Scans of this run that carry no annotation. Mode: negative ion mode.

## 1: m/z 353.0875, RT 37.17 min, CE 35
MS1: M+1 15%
179.0729 : 4,
191.0225 : 100

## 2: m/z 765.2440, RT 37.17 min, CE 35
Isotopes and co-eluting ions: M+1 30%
361.2086 : 5,
362.2340 : 7,
363.1743 : 100,
499.3550 : 9,
549.6354 : 9,
619.3821 : 9,
633.3100 : 7,
678.2213 : 5,
683.1872 : 11,
721.2780 : 8

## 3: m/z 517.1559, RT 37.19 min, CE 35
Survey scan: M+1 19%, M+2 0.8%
341.1663 : 100,
359.1978 : 11,
401.3008 : 7,
455.1785 : 4,
473.3265 : 54,
499.2940 : 10

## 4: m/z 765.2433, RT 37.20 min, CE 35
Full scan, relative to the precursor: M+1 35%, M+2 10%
363.2922 : 100,
535.2841 : 4,
553.5428 : 8,
573.2872 : 6,
660.4461 : 5,
719.1820 : 5,
721.2206 : 6,
733.6052 : 6,
747.4993 : 17

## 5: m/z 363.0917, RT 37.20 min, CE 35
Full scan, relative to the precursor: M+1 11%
237.1835 : 24,
281.1437 : 100,
319.2443 : 14

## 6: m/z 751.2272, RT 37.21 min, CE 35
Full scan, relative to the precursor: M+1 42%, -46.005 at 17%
706.8439 : 30,
707.4678 : 100

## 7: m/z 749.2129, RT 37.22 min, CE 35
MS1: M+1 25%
381.1295 : 5,
704.7302 : 5,
705.3585 : 100

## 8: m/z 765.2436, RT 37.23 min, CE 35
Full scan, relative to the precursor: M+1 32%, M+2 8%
361.8438 : 4,
363.2653 : 100,
721.3617 : 8

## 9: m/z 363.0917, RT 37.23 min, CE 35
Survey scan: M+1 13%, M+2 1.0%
237.2320 : 26,
281.1623 : 100,
319.1971 : 8

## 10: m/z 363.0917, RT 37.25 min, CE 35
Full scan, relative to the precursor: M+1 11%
237.2098 : 27,
281.1464 : 100,
319.1377 : 14,
345.2605 : 4

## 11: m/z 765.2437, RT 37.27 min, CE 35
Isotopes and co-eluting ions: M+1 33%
363.1742 : 41,
364.2612 : 21,
457.0855 : 11,
509.9829 : 12,
549.2465 : 10,
565.2845 : 8,
578.0126 : 17,
586.3925 : 12,
602.2547 : 7,
614.2897 : 33,
646.5391 : 9,
691.1184 : 52,
722.1393 : 100,
748.5075 : 19

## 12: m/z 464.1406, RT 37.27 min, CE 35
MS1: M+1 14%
161.0243 : 27,
326.3818 : 28,
331.2067 : 100,
332.2949 : 45,
341.0847 : 23,
377.2750 : 23,
384.0958 : 16,
392.3777 : 21,
417.5087 : 23,
419.1697 : 24,
420.2958 : 61,
421.2419 : 16,
427.2223 : 16,
446.3290 : 96

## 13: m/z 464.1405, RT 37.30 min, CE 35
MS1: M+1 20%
160.9984 : 48,
168.0002 : 9,
191.0765 : 8,
196.1432 : 12,
202.0386 : 7,
234.0069 : 12,
331.2605 : 100,
332.3029 : 12,
359.1969 : 13,
384.1569 : 13,
391.8235 : 8,
420.1530 : 31,
445.2768 : 13,
446.2896 : 36

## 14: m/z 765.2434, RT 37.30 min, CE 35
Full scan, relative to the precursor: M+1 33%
254.1618 : 15,
308.2208 : 15,
346.1989 : 17,
363.2765 : 73,
364.2615 : 33,
390.3257 : 26,
434.4521 : 19,
498.4659 : 27,
505.2588 : 34,
565.4747 : 17,
586.6133 : 16,
643.4656 : 15,
722.1382 : 31,
748.6085 : 100

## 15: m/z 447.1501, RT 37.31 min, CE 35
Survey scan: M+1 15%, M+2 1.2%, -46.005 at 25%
401.2308 : 8,
402.2654 : 15,
403.2287 : 100

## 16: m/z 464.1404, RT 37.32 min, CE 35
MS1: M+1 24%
148.8401 : 17,
160.9043 : 28,
239.2406 : 7,
325.0154 : 7,
331.2413 : 100,
332.1808 : 28,
376.1955 : 12,
402.1228 : 12,
415.4916 : 8,
419.7224 : 11,
420.4813 : 10,
427.2811 : 8,
445.0683 : 19,
446.2513 : 19

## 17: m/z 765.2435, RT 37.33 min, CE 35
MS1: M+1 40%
363.3102 : 36,
364.1566 : 58,
394.3459 : 19,
433.7886 : 19,
519.3145 : 31,
527.6563 : 13,
585.0274 : 13,
598.7196 : 17,
682.8192 : 44,
727.5668 : 17,
730.4804 : 16,
734.3766 : 15,
747.8723 : 100,
748.5913 : 52

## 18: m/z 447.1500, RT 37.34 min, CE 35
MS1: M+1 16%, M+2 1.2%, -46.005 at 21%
401.1989 : 10,
402.3991 : 17,
403.2832 : 100

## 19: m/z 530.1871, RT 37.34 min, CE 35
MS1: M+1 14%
307.1392 : 15,
368.1338 : 37,
397.2281 : 71,
401.3834 : 69,
404.2750 : 16,
411.3308 : 19,
412.4864 : 35,
440.2700 : 15,
450.5328 : 15,
479.9850 : 15,
485.4457 : 30,
486.0947 : 33,
486.7144 : 17,
512.3055 : 100

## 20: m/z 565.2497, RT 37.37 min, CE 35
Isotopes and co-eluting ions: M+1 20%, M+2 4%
374.2407 : 5,
389.3903 : 16,
390.2698 : 12,
504.4127 : 9,
519.3166 : 9,
520.3057 : 100,
548.4492 : 5

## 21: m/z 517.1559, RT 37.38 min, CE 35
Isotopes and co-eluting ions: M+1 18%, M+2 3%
179.1928 : 4,
341.1739 : 89,
342.2693 : 100,
359.2468 : 13,
360.2903 : 13,
401.3328 : 7,
402.3310 : 9,
455.3309 : 5,
456.3077 : 10,
473.2255 : 40,
474.2846 : 82,
499.2806 : 6,
500.3485 : 11

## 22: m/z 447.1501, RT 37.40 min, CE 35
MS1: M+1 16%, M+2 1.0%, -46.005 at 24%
401.2044 : 100

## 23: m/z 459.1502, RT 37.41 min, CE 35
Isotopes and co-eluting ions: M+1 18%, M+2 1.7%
156.9652 : 12,
161.1802 : 7,
172.9771 : 45,
174.9584 : 43,
191.0490 : 16,
193.0632 : 4,
214.9837 : 7,
235.2023 : 4,
240.0714 : 5,
341.1750 : 13,
399.2224 : 65,
418.3228 : 5,
423.3767 : 7,
441.3027 : 100

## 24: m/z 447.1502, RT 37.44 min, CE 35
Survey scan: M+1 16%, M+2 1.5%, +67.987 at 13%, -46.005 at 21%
401.2140 : 100

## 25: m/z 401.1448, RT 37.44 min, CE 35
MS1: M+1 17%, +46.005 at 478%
161.0038 : 21,
233.0990 : 6,
269.1499 : 100,
293.1243 : 8

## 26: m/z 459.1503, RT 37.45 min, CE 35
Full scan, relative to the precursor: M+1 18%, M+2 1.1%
157.0061 : 11,
165.1562 : 5,
173.0102 : 9,
174.9757 : 55,
191.1729 : 11,
193.0294 : 11,
214.9226 : 14,
337.2362 : 4,
341.0616 : 13,
399.2289 : 76,
423.3794 : 16,
441.1816 : 100

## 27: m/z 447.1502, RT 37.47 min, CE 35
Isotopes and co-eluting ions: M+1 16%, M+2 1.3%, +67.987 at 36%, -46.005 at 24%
401.1968 : 100

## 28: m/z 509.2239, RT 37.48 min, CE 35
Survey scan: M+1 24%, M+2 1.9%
463.2412 : 100,
465.2678 : 22

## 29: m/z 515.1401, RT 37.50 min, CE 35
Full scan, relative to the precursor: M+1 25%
172.9280 : 34,
174.9765 : 25,
177.0834 : 100,
193.0241 : 45,
215.0429 : 20,
217.0448 : 12,
235.0432 : 22,
337.1613 : 92,
339.2098 : 75,
353.1533 : 19,
355.1152 : 42,
455.3519 : 9,
471.2956 : 38,
497.3287 : 57

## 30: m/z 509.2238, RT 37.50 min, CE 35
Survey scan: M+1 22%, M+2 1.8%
463.2814 : 100,
465.2231 : 26

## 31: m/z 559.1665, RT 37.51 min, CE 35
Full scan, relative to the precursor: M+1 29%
413.2424 : 6,
421.2032 : 6,
431.2083 : 100

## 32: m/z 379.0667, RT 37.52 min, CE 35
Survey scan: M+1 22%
185.0001 : 5,
187.0462 : 8,
197.1160 : 4,
203.0484 : 13,
215.0956 : 43,
216.0321 : 100,
216.9982 : 15,
227.1555 : 22,
229.0402 : 6,
245.1328 : 25,
257.1457 : 14,
335.1945 : 14

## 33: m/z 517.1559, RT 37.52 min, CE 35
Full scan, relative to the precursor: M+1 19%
341.2299 : 60,
342.1938 : 100,
359.2878 : 8,
360.3307 : 6,
402.3126 : 12,
442.2684 : 5,
456.3361 : 6,
473.2014 : 15,
474.3248 : 80,
486.1757 : 5,
500.2847 : 15

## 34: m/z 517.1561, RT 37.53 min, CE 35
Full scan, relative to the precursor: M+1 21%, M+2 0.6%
164.0509 : 6,
179.0164 : 9,
337.1201 : 4,
341.1694 : 100,
359.2237 : 10,
401.3029 : 7,
455.3505 : 9,
472.7530 : 4,
473.3882 : 53,
485.3467 : 7,
499.3113 : 11

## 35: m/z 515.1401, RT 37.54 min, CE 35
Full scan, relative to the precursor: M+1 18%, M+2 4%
173.0754 : 22,
175.0381 : 15,
176.9827 : 93,
192.9810 : 63,
214.8278 : 38,
235.1528 : 23,
276.9016 : 22,
337.2386 : 100,
339.2420 : 50,
353.2992 : 22,
355.2121 : 34,
469.6987 : 12,
471.3729 : 58,
497.2654 : 100

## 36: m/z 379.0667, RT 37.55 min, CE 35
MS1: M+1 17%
187.0869 : 8,
197.0640 : 5,
203.0420 : 12,
215.1239 : 41,
216.0079 : 100,
217.1228 : 14,
227.0106 : 24,
229.0849 : 5,
231.1776 : 6,
233.0829 : 5,
245.0689 : 21,
247.0047 : 5,
257.0624 : 13,
335.1963 : 15

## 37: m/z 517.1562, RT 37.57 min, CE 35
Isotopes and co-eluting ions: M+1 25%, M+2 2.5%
164.0014 : 8,
178.9297 : 14,
205.1553 : 4,
319.2297 : 7,
327.2476 : 5,
337.2286 : 8,
341.2823 : 100,
359.2208 : 14,
401.3115 : 9,
441.1814 : 5,
473.2631 : 65,
485.2187 : 16,
499.4072 : 9

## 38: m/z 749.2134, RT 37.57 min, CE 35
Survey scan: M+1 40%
381.2208 : 4,
705.2261 : 100

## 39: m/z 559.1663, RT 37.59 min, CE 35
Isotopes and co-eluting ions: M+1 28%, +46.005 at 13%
413.2095 : 5,
421.3146 : 6,
431.2114 : 100

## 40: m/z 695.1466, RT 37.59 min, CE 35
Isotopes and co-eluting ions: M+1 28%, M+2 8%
363.1381 : 5,
364.1494 : 5,
489.2869 : 32,
651.3315 : 100

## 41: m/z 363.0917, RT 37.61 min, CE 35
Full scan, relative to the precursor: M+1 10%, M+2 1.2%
237.1878 : 26,
281.1501 : 100,
319.1706 : 11,
345.2306 : 7

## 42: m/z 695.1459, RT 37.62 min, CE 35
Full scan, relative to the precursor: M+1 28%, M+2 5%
363.2476 : 4,
364.2603 : 5,
489.1931 : 24,
651.2358 : 100

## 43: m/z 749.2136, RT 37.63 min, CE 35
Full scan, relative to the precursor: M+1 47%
542.1521 : 8,
587.4217 : 6,
705.3296 : 100,
730.4225 : 5

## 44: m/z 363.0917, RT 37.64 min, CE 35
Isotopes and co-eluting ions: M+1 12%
237.1313 : 28,
281.2218 : 100,
319.1320 : 10,
345.1935 : 7

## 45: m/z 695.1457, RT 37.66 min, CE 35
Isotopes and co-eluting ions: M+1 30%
363.3037 : 4,
364.2452 : 5,
489.2046 : 26,
651.2465 : 100

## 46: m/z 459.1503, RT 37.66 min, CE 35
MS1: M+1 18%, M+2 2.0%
149.0119 : 5,
156.8954 : 12,
173.0457 : 30,
174.9646 : 37,
191.0063 : 12,
193.0570 : 14,
214.9773 : 18,
337.1292 : 10,
341.1078 : 14,
399.1323 : 85,
400.1588 : 15,
423.2942 : 8,
441.2172 : 100,
442.2926 : 26

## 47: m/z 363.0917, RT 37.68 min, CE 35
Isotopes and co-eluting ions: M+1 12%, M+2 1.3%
237.1868 : 23,
281.1596 : 100,
319.2676 : 11,
345.1733 : 8

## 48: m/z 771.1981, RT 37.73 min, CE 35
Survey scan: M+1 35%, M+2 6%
312.2035 : 11,
563.5975 : 23,
564.4818 : 39,
607.2169 : 11,
608.4742 : 17,
609.3156 : 43,
682.0203 : 11,
685.3658 : 23,
709.4858 : 15,
725.6746 : 47,
726.2903 : 13,
728.3919 : 37,
753.3918 : 100,
754.3806 : 27

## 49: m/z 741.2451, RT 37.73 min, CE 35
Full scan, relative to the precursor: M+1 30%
533.2567 : 100,
579.1105 : 4,
694.3835 : 5,
696.6905 : 10,
697.3667 : 40

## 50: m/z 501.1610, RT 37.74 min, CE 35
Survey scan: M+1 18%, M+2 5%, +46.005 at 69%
159.0342 : 51,
174.9221 : 10,
177.0105 : 37,
178.9512 : 90,
193.0477 : 16,
200.9833 : 17,
221.0634 : 82,
243.0863 : 21,
262.9882 : 100,
323.2036 : 16,
339.0566 : 17,
381.2505 : 46,
423.1909 : 16,
457.1721 : 21

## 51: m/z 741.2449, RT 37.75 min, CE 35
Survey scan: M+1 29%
533.3250 : 100,
694.2250 : 6,
695.1473 : 6,
697.1801 : 30

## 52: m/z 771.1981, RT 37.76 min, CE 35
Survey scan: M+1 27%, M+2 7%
470.1889 : 16,
489.1376 : 21,
577.3331 : 14,
607.4135 : 15,
609.2370 : 34,
630.3749 : 27,
643.2224 : 17,
658.7301 : 27,
712.5337 : 22,
726.1140 : 100,
727.6231 : 57,
742.4490 : 21,
753.5306 : 51,
754.5375 : 15

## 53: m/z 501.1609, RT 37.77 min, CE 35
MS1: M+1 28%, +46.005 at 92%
142.9825 : 8,
159.0383 : 33,
161.0974 : 17,
177.0507 : 35,
179.0297 : 92,
201.0698 : 18,
218.9502 : 15,
221.0959 : 73,
243.1515 : 8,
262.8115 : 100,
321.1210 : 10,
339.1864 : 9,
381.2409 : 30,
483.2328 : 11

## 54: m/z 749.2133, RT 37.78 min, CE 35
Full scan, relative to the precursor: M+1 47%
402.2661 : 31,
440.7204 : 4,
479.1564 : 15,
542.3762 : 15,
543.2488 : 9,
544.6726 : 5,
573.4816 : 5,
586.4091 : 10,
587.3036 : 8,
689.1474 : 5,
702.5400 : 6,
705.3348 : 100,
730.5327 : 10,
731.3173 : 7

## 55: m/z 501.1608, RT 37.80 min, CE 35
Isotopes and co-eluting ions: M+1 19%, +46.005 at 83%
159.0648 : 22,
161.0247 : 26,
177.0410 : 53,
178.9429 : 100,
201.1273 : 27,
219.0597 : 15,
221.1015 : 58,
243.1127 : 25,
261.1258 : 15,
262.8925 : 99,
339.1598 : 23,
381.2588 : 32,
465.1469 : 15,
483.1243 : 14

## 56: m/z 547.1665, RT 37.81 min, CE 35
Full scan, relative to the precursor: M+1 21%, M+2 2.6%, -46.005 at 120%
179.0659 : 24,
194.1124 : 30,
209.1125 : 79,
277.1003 : 5,
319.1808 : 7,
337.1981 : 20,
339.2064 : 8,
357.2744 : 41,
399.2791 : 5,
471.1924 : 5,
515.2552 : 100,
529.3002 : 10

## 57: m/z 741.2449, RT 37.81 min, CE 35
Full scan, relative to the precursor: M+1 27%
533.2139 : 54,
534.3238 : 100,
695.6105 : 17,
697.8550 : 19,
698.4582 : 22,
724.2430 : 22

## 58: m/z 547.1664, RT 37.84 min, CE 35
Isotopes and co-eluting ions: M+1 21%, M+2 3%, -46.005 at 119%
178.9628 : 23,
194.0276 : 31,
195.1947 : 9,
209.0095 : 100,
277.0829 : 8,
319.1226 : 5,
337.1884 : 18,
339.1685 : 7,
357.1846 : 57,
399.2838 : 6,
471.2563 : 9,
485.2031 : 5,
515.2380 : 100,
529.2567 : 12

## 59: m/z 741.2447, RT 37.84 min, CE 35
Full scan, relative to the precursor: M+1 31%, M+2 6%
473.0850 : 8,
533.2661 : 33,
534.2949 : 100,
609.9841 : 4,
652.2061 : 4,
681.5571 : 7,
695.8132 : 11,
698.2418 : 20,
721.0641 : 5,
723.4070 : 7,
724.4427 : 5

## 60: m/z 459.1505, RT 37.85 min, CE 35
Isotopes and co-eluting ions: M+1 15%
157.0122 : 9,
172.9651 : 20,
175.0034 : 28,
193.0394 : 15,
214.8444 : 7,
235.0845 : 9,
293.1864 : 7,
341.1078 : 7,
363.1195 : 7,
379.3080 : 8,
399.2096 : 100,
417.2397 : 21,
423.3836 : 6,
441.2763 : 73

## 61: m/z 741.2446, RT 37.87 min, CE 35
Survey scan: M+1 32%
433.2206 : 4,
533.4390 : 52,
534.2499 : 100,
564.4180 : 5,
695.8715 : 12,
698.2774 : 18,
727.2681 : 5

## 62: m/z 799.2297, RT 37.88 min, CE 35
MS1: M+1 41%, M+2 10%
755.2825 : 100

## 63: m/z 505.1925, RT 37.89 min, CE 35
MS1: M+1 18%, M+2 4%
221.0967 : 4,
343.2213 : 100,
345.2175 : 28,
361.2656 : 10,
459.2476 : 6,
487.3780 : 22

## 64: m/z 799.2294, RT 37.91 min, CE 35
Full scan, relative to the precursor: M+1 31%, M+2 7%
755.3123 : 100

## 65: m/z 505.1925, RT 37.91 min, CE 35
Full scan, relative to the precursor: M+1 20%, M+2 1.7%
221.0794 : 6,
343.2425 : 100,
345.2567 : 28,
361.2101 : 9,
459.2782 : 5,
487.3951 : 21

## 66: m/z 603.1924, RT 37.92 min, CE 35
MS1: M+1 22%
189.0916 : 38,
231.1805 : 7,
261.1716 : 5,
303.1970 : 9,
321.1594 : 12,
363.2739 : 4,
417.1974 : 5,
431.2083 : 89,
465.2274 : 100,
559.3428 : 24,
585.2811 : 7

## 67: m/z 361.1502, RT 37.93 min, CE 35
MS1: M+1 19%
137.0090 : 6,
178.9979 : 4,
181.0421 : 9,
183.0533 : 18,
199.0712 : 17,
223.0573 : 11,
241.0186 : 9,
281.2729 : 5,
343.1625 : 100

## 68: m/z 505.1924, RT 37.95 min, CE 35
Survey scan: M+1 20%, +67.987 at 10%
343.2148 : 100,
345.2141 : 27,
361.2795 : 9,
487.3144 : 19

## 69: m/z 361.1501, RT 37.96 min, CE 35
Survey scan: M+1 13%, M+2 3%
179.0415 : 6,
181.0887 : 10,
183.1287 : 22,
199.0537 : 22,
223.1579 : 12,
241.0683 : 6,
343.1897 : 100

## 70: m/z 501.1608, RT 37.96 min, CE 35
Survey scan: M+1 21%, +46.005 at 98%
161.0727 : 17,
178.9925 : 30,
179.9403 : 7,
193.0245 : 17,
221.0058 : 40,
235.0802 : 7,
263.8305 : 11,
337.1862 : 9,
341.3154 : 100,
343.2134 : 34,
359.3041 : 29,
413.2797 : 9,
459.2612 : 12,
485.2169 : 7

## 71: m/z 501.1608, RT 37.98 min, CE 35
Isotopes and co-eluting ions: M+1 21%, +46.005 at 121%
160.9428 : 13,
179.0939 : 17,
193.0003 : 7,
221.0299 : 38,
235.0875 : 8,
262.9325 : 19,
341.2868 : 100,
343.3049 : 23,
359.3118 : 19,
413.3307 : 7,
443.1442 : 6,
457.0233 : 6,
459.2326 : 24,
485.2318 : 6

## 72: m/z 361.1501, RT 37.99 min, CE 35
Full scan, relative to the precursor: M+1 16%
137.0369 : 6,
179.0753 : 4,
181.0052 : 8,
183.1362 : 20,
199.1071 : 20,
223.1362 : 12,
241.0756 : 7,
343.2320 : 100

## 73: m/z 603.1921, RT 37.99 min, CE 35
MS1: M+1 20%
189.1174 : 31,
231.1557 : 5,
261.0694 : 8,
321.1979 : 14,
363.2814 : 4,
417.2780 : 7,
431.2645 : 79,
465.2095 : 100,
559.3781 : 52,
585.2651 : 20

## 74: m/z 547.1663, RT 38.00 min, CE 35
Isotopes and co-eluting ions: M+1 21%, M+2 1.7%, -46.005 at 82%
178.9935 : 21,
180.0858 : 15,
194.1132 : 26,
195.1227 : 27,
209.0533 : 78,
210.1325 : 44,
337.2033 : 12,
338.1898 : 12,
357.1716 : 28,
358.2720 : 48,
472.2866 : 9,
515.2532 : 21,
516.3380 : 100,
529.9816 : 13

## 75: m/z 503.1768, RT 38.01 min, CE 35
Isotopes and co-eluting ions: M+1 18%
161.0387 : 17,
178.8520 : 18,
193.0858 : 5,
221.0894 : 31,
235.0462 : 4,
263.0992 : 9,
323.0566 : 5,
341.2041 : 100,
343.2689 : 32,
359.1806 : 28,
413.3020 : 9,
457.1773 : 5,
459.4099 : 11,
485.3039 : 6

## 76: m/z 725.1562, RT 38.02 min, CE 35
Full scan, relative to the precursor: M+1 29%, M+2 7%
519.2433 : 100,
561.2310 : 13,
585.2538 : 4,
681.2186 : 39

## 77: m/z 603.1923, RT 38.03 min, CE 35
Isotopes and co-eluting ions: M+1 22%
189.0360 : 35,
231.2136 : 7,
261.0373 : 11,
303.2463 : 7,
321.2072 : 12,
417.1339 : 18,
431.1647 : 76,
433.3258 : 6,
461.1759 : 6,
465.2623 : 100,
557.0769 : 16,
559.2311 : 91,
585.3718 : 39

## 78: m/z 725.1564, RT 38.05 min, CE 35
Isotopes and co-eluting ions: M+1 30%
519.2154 : 100,
561.1729 : 12,
603.0825 : 5,
681.2375 : 32

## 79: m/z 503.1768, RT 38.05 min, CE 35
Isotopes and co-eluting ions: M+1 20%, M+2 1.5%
160.9956 : 11,
178.9451 : 12,
221.0315 : 20,
262.9652 : 4,
341.1930 : 100,
342.1768 : 14,
343.2020 : 26,
344.2289 : 5,
359.2225 : 20,
360.2711 : 5,
383.1917 : 4,
413.2489 : 10,
485.2178 : 4

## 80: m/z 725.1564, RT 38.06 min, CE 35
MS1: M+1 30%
519.2072 : 100,
520.2733 : 19,
561.1478 : 12,
681.2010 : 40,
682.2968 : 10

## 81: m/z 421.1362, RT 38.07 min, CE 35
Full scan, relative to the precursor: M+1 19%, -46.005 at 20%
134.9036 : 5,
176.9908 : 4,
179.0997 : 28,
240.9888 : 32,
243.0408 : 9,
255.2143 : 25,
259.1266 : 4,
301.1730 : 5,
329.3013 : 6,
373.3521 : 5,
375.2935 : 100,
377.2532 : 18,
385.3919 : 7,
403.2516 : 7

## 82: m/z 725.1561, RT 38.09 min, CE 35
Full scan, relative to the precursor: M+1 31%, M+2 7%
519.2169 : 100,
561.2521 : 11,
603.0862 : 5,
681.1860 : 38

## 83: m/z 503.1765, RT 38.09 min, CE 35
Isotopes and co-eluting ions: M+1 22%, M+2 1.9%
161.0230 : 12,
178.9468 : 9,
221.0511 : 20,
315.2949 : 4,
341.1923 : 100,
342.2706 : 17,
343.2372 : 32,
344.2669 : 4,
359.2220 : 21,
360.3195 : 4,
413.3890 : 9

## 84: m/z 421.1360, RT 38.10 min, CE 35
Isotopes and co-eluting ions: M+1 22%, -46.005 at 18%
179.1309 : 4,
240.9541 : 5,
255.2539 : 13,
315.1517 : 4,
375.3371 : 100,
403.2603 : 8

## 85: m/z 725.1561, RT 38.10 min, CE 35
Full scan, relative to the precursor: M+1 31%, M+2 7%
519.2245 : 100,
520.2966 : 24,
561.2114 : 13,
603.0735 : 6,
681.2354 : 42,
682.2139 : 14

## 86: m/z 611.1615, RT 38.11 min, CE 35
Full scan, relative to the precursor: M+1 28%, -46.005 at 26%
567.2372 : 100,
593.2739 : 5

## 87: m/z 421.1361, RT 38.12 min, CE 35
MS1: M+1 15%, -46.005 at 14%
179.1145 : 7,
241.0511 : 20,
255.1461 : 6,
375.2229 : 100,
377.2144 : 8

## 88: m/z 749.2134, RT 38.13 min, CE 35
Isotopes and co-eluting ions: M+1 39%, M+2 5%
705.2675 : 100

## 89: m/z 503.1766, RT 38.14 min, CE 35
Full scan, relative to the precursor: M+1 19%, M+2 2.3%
160.9601 : 14,
179.0261 : 13,
221.0564 : 26,
341.2047 : 100,
342.2024 : 21,
343.2193 : 35,
344.2372 : 6,
359.1834 : 27,
360.3566 : 4,
413.2199 : 8,
485.3380 : 5

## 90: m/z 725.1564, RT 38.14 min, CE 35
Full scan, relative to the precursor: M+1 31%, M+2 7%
519.2078 : 100,
520.2325 : 5,
561.1883 : 10,
602.9808 : 7,
681.2397 : 35

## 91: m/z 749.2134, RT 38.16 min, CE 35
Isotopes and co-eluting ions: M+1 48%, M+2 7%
705.2568 : 100

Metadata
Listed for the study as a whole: Petroselinum crispum, blank sample
Instrument: LTQ-FT (Thermo Fisher Scientific)
Sample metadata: treatment: cultivation shelf grown, 34S labeled; cultivar: Paramount; organism: Petroselinum crispum; tissue: root
Dataset: LC-MS analysis of parsley
